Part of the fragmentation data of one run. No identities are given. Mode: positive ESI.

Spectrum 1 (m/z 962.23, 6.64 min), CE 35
above 30% of base peak at m/z 751.769.

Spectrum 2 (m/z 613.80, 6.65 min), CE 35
above 30% of base peak at m/z 596.177.
10-30% at m/z 198.853.

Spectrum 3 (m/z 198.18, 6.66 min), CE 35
above 30% of base peak at m/z 80.901 82.999 92.972 94.925 97.050 106.998 112.929 121.027 156.921 179.953.
10-30% at m/z 70.911 98.111 98.870 111.068 125.085 135.126 142.050 163.059 168.970 170.143 177.063 181.024.
below 10% at m/z 71.876 78.992 90.924 100.063 113.896 138.912.

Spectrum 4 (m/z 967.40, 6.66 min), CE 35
above 30% of base peak at m/z 811.015.

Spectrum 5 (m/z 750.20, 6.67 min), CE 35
above 30% of base peak at m/z 725.702.
10-30% at m/z 675.819 703.746 733.462.

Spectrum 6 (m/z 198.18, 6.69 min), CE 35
above 30% of base peak at m/z 82.923 94.924 121.139 157.058.
10-30% at m/z 70.877 93.110 96.920 100.021 124.883 162.832.
below 10% at m/z 93.967 105.964 142.118.

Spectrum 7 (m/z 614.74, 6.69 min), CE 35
above 30% of base peak at m/z 540.832 596.028.

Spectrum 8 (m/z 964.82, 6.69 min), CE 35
above 30% of base peak at m/z 908.263.
10-30% at m/z 952.826.

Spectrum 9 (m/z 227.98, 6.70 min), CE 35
above 30% of base peak at m/z 187.006.
below 10% at m/z 130.118 169.015.

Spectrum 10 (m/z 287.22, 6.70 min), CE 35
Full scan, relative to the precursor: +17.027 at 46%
above 30% of base peak at m/z 162.913 190.020 199.202 217.097 225.103 229.140 269.977.
10-30% at m/z 257.177.

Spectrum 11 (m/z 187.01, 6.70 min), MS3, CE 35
above 30% of base peak at m/z 145.849.
10-30% at m/z 114.848 124.622 142.781.
below 10% at m/z 96.780 130.670.

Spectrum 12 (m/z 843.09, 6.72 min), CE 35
above 30% of base peak at m/z 478.258.

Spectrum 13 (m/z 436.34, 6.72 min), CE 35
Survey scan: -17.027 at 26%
above 30% of base peak at m/z 390.935.
10-30% at m/z 390.064 403.370.
below 10% at m/z 260.038 278.729 279.336 327.009 369.125 417.854 419.337.

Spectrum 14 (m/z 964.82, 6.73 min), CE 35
above 30% of base peak at m/z 946.993.
10-30% at m/z 673.710 943.981.

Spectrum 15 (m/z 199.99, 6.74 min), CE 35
above 30% of base peak at m/z 158.881.
10-30% at m/z 182.092.
below 10% at m/z 95.008 156.082.

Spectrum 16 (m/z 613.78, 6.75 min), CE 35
above 30% of base peak at m/z 524.544 542.617 594.924.

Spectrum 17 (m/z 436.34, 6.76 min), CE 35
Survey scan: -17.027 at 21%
above 30% of base peak at m/z 391.105.
10-30% at m/z 418.575.
below 10% at m/z 406.433 419.284.

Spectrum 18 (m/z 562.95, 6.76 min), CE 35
above 30% of base peak at m/z 380.293 473.022 499.126 503.929 522.243 531.849.
10-30% at m/z 400.927 450.220 526.773 554.880.

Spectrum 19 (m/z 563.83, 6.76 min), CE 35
above 30% of base peak at m/z 174.862 178.799 401.020 518.034.

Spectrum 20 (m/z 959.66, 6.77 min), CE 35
above 30% of base peak at m/z 516.775 938.773.
10-30% at m/z 571.685 619.937.

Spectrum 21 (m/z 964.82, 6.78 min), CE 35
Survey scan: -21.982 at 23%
above 30% of base peak at m/z 946.475.

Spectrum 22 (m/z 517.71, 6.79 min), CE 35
above 30% of base peak at m/z 304.131.

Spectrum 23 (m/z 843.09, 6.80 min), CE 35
above 30% of base peak at m/z 824.692.

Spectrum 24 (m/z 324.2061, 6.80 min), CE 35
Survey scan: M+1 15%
above 30% of base peak at m/z 269.274.
below 10% at m/z 213.259 283.853.

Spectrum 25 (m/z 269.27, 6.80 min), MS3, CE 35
above 30% of base peak at m/z 213.159.
10-30% at m/z 212.089.
below 10% at m/z 120.896 185.173 253.179.

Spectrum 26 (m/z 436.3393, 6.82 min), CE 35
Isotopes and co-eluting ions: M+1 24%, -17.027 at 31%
above 30% of base peak at m/z 391.114.
below 10% at m/z 407.463 417.922 419.147.

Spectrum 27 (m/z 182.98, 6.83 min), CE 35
above 30% of base peak at m/z 141.890.

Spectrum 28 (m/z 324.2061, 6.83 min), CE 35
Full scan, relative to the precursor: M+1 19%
above 30% of base peak at m/z 269.193.
10-30% at m/z 268.210.

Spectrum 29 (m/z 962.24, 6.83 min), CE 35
above 30% of base peak at m/z 435.499 705.929 720.263.

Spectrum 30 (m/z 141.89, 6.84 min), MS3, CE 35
above 30% of base peak at m/z 97.821.
below 10% at m/z 113.887.

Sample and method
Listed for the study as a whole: food metagenome, blank sample
MS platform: LTQ-FT (Thermo Fisher Scientific)
This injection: food: Yogurt; organism: food metagenome
Project: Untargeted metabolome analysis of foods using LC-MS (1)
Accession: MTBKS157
